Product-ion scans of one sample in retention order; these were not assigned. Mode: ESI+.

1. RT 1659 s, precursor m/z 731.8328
	59.0493 [371]
	73.0283 [199]
	81.0313 [175]
	87.0445 [314]
	87.0807 [205]
	89.0598 [593]
	99.0810 [315]
	101.0597 [508]
	103.0757 [832]
	115.0754 [536]
	117.0910 [999]
	133.0859 [244]
	147.1017 [345]
	161.1175 [310]
	173.1175 [195]
	175.1333 [263]
	205.1434 [308]
	219.1593 [313]
	233.1755 [363]
	549.3635 [175]
	563.5018 [190]
	591.4979 [220]

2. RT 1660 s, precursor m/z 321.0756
	71.0848 [31]
	81.0703 [39]
	95.0858 [62]
	97.0397 [65]
	121.1022 [35]
	175.0657 [34]
	186.0558 [33]
	201.0539 [29]
	214.0863 [53]
	215.0904 [40]
	251.1857 [41]
	277.2054 [30]
	284.2941 [39]
	293.0865 [46]
	295.2128 [94]
	296.2177 [55]
	297.2097 [41]
	303.0553 [29]
	305.2155 [66]
	313.2220 [45]
	316.2243 [32]
	321.0765 [999]

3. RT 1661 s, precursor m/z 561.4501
	59.0498 [132]
	73.0285 [172]
	81.0313 [70]
	81.0701 [77]
	87.0439 [47]
	87.0804 [79]
	89.0595 [170]
	95.0880 [74]
	103.0756 [87]
	115.0750 [65]
	117.0907 [147]
	133.0873 [66]
	205.1429 [69]
	285.2453 [149]
	286.2463 [80]
	311.2586 [99]
	313.1969 [54]
	333.2390 [85]
	449.1996 [108]
	467.2113 [48]
	491.3182 [48]
	561.4502 [999]

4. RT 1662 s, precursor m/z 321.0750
	81.0697 [68]
	175.0625 [57]
	186.0556 [123]
	187.0593 [66]
	214.0857 [74]
	247.0759 [77]
	252.1940 [41]
	275.0723 [75]
	277.2012 [150]
	279.2022 [41]
	293.0805 [70]
	294.0829 [42]
	295.2132 [256]
	297.2074 [57]
	303.0610 [39]
	305.2196 [58]
	306.0565 [91]
	306.2214 [141]
	313.2225 [120]
	315.2188 [44]
	319.2262 [63]
	321.0763 [999]

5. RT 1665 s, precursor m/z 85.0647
	56.9649 [131]
	57.9340 [98]
	67.0174 [131]
	70.0649 [999]
	71.9395 [101]
	74.9382 [98]
	82.0126 [101]
	85.0645 [116]

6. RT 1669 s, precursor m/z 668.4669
	59.0489 [533]
	73.0288 [278]
	81.0311 [464]
	87.0440 [516]
	87.0804 [318]
	89.0601 [830]
	99.0806 [231]
	101.0594 [541]
	103.0757 [773]
	115.0760 [676]
	117.0911 [999]
	129.0909 [256]
	147.1018 [424]
	161.1172 [284]
	175.1332 [358]
	205.1447 [307]
	219.1604 [494]
	233.1754 [356]
	277.2016 [267]
	523.4741 [259]
	524.4751 [471]
	525.4801 [218]

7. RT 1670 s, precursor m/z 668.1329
	59.0490 [482]
	81.0314 [338]
	87.0440 [267]
	87.0807 [171]
	89.0598 [608]
	99.0804 [249]
	101.0599 [431]
	101.0965 [167]
	103.0756 [850]
	115.0753 [573]
	117.0913 [999]
	133.0860 [228]
	147.1022 [203]
	161.1178 [219]
	175.1327 [207]
	205.1440 [337]
	219.1597 [441]
	233.1756 [314]
	505.3364 [170]
	523.4729 [463]
	524.4766 [823]
	525.4791 [176]

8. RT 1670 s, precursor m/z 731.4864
	59.0492 [454]
	81.0316 [312]
	87.0445 [371]
	87.0807 [186]
	89.0599 [675]
	99.0805 [280]
	101.0596 [501]
	101.0961 [224]
	103.0755 [999]
	115.0752 [406]
	117.0911 [731]
	133.0862 [284]
	147.1014 [328]
	161.1177 [385]
	175.1327 [265]
	205.1435 [222]
	219.1594 [464]
	233.1746 [329]
	433.2771 [178]
	491.3195 [173]
	549.3618 [186]
	591.4995 [302]

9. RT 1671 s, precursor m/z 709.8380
	59.0489 [595]
	73.0284 [221]
	81.0312 [168]
	87.0442 [285]
	87.0804 [232]
	89.0597 [647]
	97.0649 [164]
	99.0803 [432]
	101.0597 [580]
	101.0963 [180]
	103.0753 [986]
	115.0754 [908]
	117.0911 [999]
	133.0863 [161]
	147.1014 [263]
	161.1171 [407]
	173.1166 [163]
	175.1330 [317]
	205.1431 [259]
	219.1599 [437]
	233.1745 [359]
	277.2017 [189]

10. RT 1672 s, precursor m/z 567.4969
	59.0493 [85]
	67.0535 [93]
	71.0860 [104]
	73.0288 [93]
	81.0693 [161]
	83.0859 [138]
	87.0442 [145]
	89.0592 [120]
	95.0852 [194]
	97.1020 [103]
	99.0814 [63]
	109.1010 [80]
	115.0769 [65]
	117.0914 [149]
	221.2271 [78]
	254.0279 [88]
	313.2749 [114]
	341.2672 [55]
	355.2843 [999]
	356.2885 [187]
	357.2927 [54]
	449.1963 [73]

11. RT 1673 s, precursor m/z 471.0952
	67.0529 [492]
	69.0702 [771]
	71.0856 [595]
	80.9478 [624]
	95.0862 [925]
	97.0998 [463]
	123.1202 [573]
	154.0843 [411]
	167.0223 [404]
	285.1712 [566]
	285.2433 [470]
	293.1778 [411]
	303.1838 [624]
	305.2183 [426]
	356.2523 [455]
	405.1638 [433]
	409.2142 [500]
	411.2780 [382]
	427.2970 [411]
	469.2786 [566]
	469.3448 [573]
	471.0981 [999]

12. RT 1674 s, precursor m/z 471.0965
	69.0705 [440]
	71.0845 [486]
	80.9468 [581]
	111.1173 [327]
	123.1163 [400]
	273.1342 [259]
	285.2419 [999]
	286.1797 [354]
	293.1751 [281]
	299.1895 [345]
	300.0618 [350]
	303.1837 [291]
	311.1845 [504]
	317.1622 [259]
	337.0285 [300]
	371.2392 [254]
	380.4260 [245]
	403.1975 [272]
	405.2181 [245]
	426.2181 [291]
	448.3005 [250]
	471.0991 [822]

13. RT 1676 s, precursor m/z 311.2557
	69.0699 [344]
	81.0697 [117]
	83.0868 [163]
	85.0996 [117]
	95.0855 [274]
	97.0464 [117]
	124.9425 [117]
	170.0634 [130]
	185.0114 [133]
	193.0764 [120]
	213.9746 [125]
	223.2029 [117]
	229.0745 [218]
	245.9534 [192]
	248.9332 [128]
	260.1653 [179]
	267.1711 [117]
	272.8806 [189]
	285.1753 [202]
	305.2184 [144]
	309.1327 [176]
	311.2560 [999]

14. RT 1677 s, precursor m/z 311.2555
	60.0802 [61]
	71.0851 [214]
	81.0698 [107]
	97.1027 [98]
	107.0869 [58]
	119.0863 [59]
	121.1040 [61]
	154.9440 [57]
	159.1212 [58]
	170.0962 [128]
	172.0405 [61]
	188.0729 [156]
	200.0715 [61]
	203.1804 [86]
	225.0662 [71]
	226.0841 [58]
	258.9683 [62]
	261.2219 [91]
	288.0289 [74]
	293.1762 [74]
	299.1892 [58]
	311.2564 [999]

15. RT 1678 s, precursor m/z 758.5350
	59.0491 [346]
	73.0287 [152]
	81.0313 [178]
	87.0442 [290]
	87.0806 [216]
	89.0597 [476]
	99.0806 [339]
	101.0600 [654]
	103.0756 [999]
	115.0751 [517]
	117.0912 [831]
	133.0871 [150]
	147.1018 [187]
	159.1011 [144]
	161.1173 [357]
	175.1336 [264]
	195.0022 [155]
	205.1435 [266]
	217.1432 [147]
	219.1593 [446]
	233.1759 [290]
	563.5026 [140]

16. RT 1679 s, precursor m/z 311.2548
	71.0849 [97]
	85.1020 [115]
	95.0861 [189]
	97.1018 [121]
	98.0593 [69]
	139.1113 [67]
	146.0597 [109]
	174.0559 [70]
	188.0707 [83]
	189.0778 [76]
	198.0521 [67]
	199.0626 [78]
	211.1486 [70]
	222.0370 [69]
	227.1245 [69]
	237.1252 [81]
	237.1648 [110]
	268.2124 [79]
	293.1805 [107]
	296.2039 [100]
	308.9122 [86]
	311.2564 [999]

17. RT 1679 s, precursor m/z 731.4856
	59.0490 [420]
	73.0284 [222]
	81.0312 [352]
	87.0441 [383]
	87.0807 [222]
	89.0595 [627]
	99.0809 [340]
	101.0597 [563]
	103.0755 [999]
	115.0755 [609]
	117.0912 [852]
	133.0858 [292]
	147.1019 [350]
	161.1172 [284]
	175.1333 [277]
	205.1436 [380]
	219.1599 [376]
	233.1754 [270]
	491.3187 [208]
	505.3366 [210]
	591.4984 [226]
	651.4305 [215]

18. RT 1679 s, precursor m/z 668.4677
	59.0490 [533]
	81.0315 [393]
	87.0438 [281]
	87.0803 [209]
	89.0598 [744]
	99.0804 [420]
	101.0596 [457]
	101.0965 [218]
	103.0756 [641]
	115.0759 [430]
	117.0913 [999]
	129.0914 [197]
	133.0873 [201]
	147.1022 [265]
	161.1176 [348]
	205.1438 [315]
	219.1592 [316]
	233.1764 [340]
	523.4724 [208]
	524.4755 [342]
	525.4796 [242]
	549.3611 [205]

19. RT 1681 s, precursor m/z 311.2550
	58.0728 [73]
	81.0695 [82]
	90.9760 [67]
	95.0860 [66]
	98.1054 [70]
	100.0842 [72]
	109.0994 [116]
	120.0451 [122]
	174.0547 [195]
	185.8822 [85]
	186.0527 [85]
	188.0667 [76]
	213.0697 [70]
	243.8760 [76]
	251.2515 [70]
	255.1254 [69]
	285.1018 [72]
	285.1820 [95]
	290.2471 [67]
	293.1825 [91]
	303.1855 [92]
	311.2557 [999]

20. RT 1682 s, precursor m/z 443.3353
	71.0849 [16]
	81.0701 [26]
	88.0753 [15]
	114.0552 [16]
	186.1209 [19]
	210.9644 [16]
	223.0972 [16]
	243.1503 [17]
	261.1302 [22]
	261.9774 [16]
	265.1927 [15]
	271.0975 [16]
	285.0643 [16]
	285.2408 [15]
	306.1555 [16]
	371.2324 [17]
	373.2730 [17]
	374.2600 [18]
	389.2365 [27]
	404.3112 [16]
	419.2642 [20]
	443.3359 [999]

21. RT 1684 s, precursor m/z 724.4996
	59.0491 [389]
	81.0312 [183]
	87.0441 [227]
	87.0809 [172]
	89.0598 [796]
	99.0805 [375]
	101.0598 [519]
	101.0963 [233]
	103.0757 [928]
	115.0755 [518]
	117.0914 [999]
	133.0859 [286]
	147.1019 [268]
	159.1021 [158]
	161.1172 [296]
	175.1324 [300]
	205.1434 [374]
	219.1595 [376]
	233.1754 [349]
	433.2774 [206]
	491.3204 [174]
	580.5302 [178]

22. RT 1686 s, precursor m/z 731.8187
	59.0489 [375]
	73.0285 [205]
	81.0310 [300]
	87.0438 [258]
	87.0803 [223]
	89.0599 [656]
	99.0805 [228]
	101.0597 [455]
	103.0755 [827]
	115.0756 [473]
	117.0911 [999]
	133.0858 [289]
	147.1015 [274]
	161.1177 [303]
	175.1329 [267]
	205.1441 [386]
	219.1601 [305]
	233.1756 [286]
	389.2519 [177]
	549.3607 [203]
	563.5023 [242]
	651.4290 [178]

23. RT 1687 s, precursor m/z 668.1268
	59.0491 [891]
	73.0284 [451]
	81.0313 [432]
	85.0645 [208]
	87.0440 [451]
	87.0809 [329]
	89.0601 [999]
	99.0804 [493]
	101.0596 [363]
	103.0756 [839]
	115.0755 [527]
	117.0916 [990]
	133.0861 [187]
	143.1060 [218]
	147.1020 [281]
	161.1178 [259]
	175.1327 [194]
	433.2764 [203]
	447.2934 [203]
	505.3368 [193]
	523.4728 [209]
	524.4760 [670]

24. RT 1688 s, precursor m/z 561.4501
	59.0490 [109]
	73.0282 [107]
	81.0700 [109]
	83.0855 [123]
	85.0647 [49]
	87.0442 [45]
	89.0594 [72]
	99.0814 [49]
	103.0760 [88]
	109.1008 [51]
	115.0750 [64]
	117.0919 [44]
	219.1599 [66]
	239.2370 [61]
	285.2436 [152]
	286.2459 [48]
	307.2261 [103]
	311.2599 [168]
	355.2872 [72]
	449.1971 [133]
	450.2029 [43]
	561.4498 [999]

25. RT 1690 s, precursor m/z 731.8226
	59.0491 [387]
	73.0288 [217]
	81.0313 [230]
	87.0445 [387]
	87.0806 [307]
	89.0597 [847]
	99.0806 [343]
	101.0597 [419]
	103.0758 [999]
	115.0757 [595]
	117.0917 [931]
	133.0859 [248]
	147.1021 [386]
	161.1175 [496]
	175.1331 [352]
	205.1439 [330]
	219.1606 [249]
	233.1748 [309]
	277.2014 [226]
	549.3625 [182]
	564.5071 [176]
	591.4984 [181]

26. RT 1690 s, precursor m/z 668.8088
	59.0493 [738]
	73.0285 [463]
	81.0312 [408]
	85.0645 [265]
	87.0440 [611]
	87.0811 [191]
	89.0600 [766]
	99.0807 [421]
	101.0601 [621]
	103.0754 [999]
	115.0754 [571]
	117.0915 [821]
	133.0856 [208]
	161.1178 [203]
	219.1597 [280]
	233.1758 [186]
	375.2354 [186]
	433.2792 [204]
	505.3343 [177]
	524.4775 [334]
	525.4784 [180]
	549.3607 [237]

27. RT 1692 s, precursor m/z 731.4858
	59.0489 [338]
	73.0285 [234]
	81.0314 [279]
	87.0441 [273]
	87.0802 [214]
	89.0597 [760]
	99.0806 [300]
	101.0597 [388]
	101.0963 [186]
	103.0758 [930]
	115.0760 [380]
	117.0911 [999]
	133.0864 [256]
	147.1018 [293]
	161.1175 [317]
	175.1334 [288]
	205.1442 [313]
	219.1595 [393]
	233.1749 [258]
	433.2779 [175]
	549.3616 [153]
	607.4039 [175]

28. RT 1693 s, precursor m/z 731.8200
	59.0489 [517]
	81.0312 [253]
	87.0442 [256]
	87.0803 [200]
	89.0601 [601]
	99.0805 [298]
	101.0599 [428]
	103.0756 [764]
	115.0757 [511]
	117.0911 [999]
	129.0915 [229]
	133.0857 [174]
	147.1017 [288]
	161.1177 [390]
	173.1168 [194]
	175.1333 [272]
	205.1443 [306]
	219.1596 [254]
	233.1754 [178]
	491.3212 [178]
	563.5046 [190]
	591.4973 [191]

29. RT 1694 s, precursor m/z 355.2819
	62.9905 [90]
	69.0697 [60]
	77.0050 [87]
	78.9842 [113]
	81.0001 [43]
	83.0857 [47]
	85.1012 [81]
	95.0152 [44]
	96.9956 [95]
	101.0423 [186]
	103.0209 [74]
	111.1154 [59]
	113.0411 [63]
	115.0583 [164]
	117.0371 [61]
	119.0526 [191]
	129.0741 [62]
	131.0026 [49]
	133.0684 [143]
	147.0853 [68]
	315.2728 [63]
	355.2827 [999]

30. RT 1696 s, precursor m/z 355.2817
	62.9894 [90]
	69.0698 [58]
	71.0853 [78]
	77.0054 [112]
	78.9846 [83]
	80.9996 [31]
	81.0701 [24]
	95.0156 [37]
	96.9953 [48]
	101.0419 [120]
	103.0210 [23]
	113.0414 [37]
	115.0581 [52]
	119.0534 [101]
	129.0732 [28]
	133.0668 [87]
	135.0644 [24]
	149.0632 [46]
	285.1727 [24]
	297.2607 [30]
	315.2690 [46]
	355.2824 [999]

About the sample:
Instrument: maXis
Study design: Paired omics dataset of Pseudomonas, Streptomyces and Nocardia strains grown in different media, with medium controls and blanks. Metabolites were profiled by LC-MS for molecular networking.
Run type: blank
Project: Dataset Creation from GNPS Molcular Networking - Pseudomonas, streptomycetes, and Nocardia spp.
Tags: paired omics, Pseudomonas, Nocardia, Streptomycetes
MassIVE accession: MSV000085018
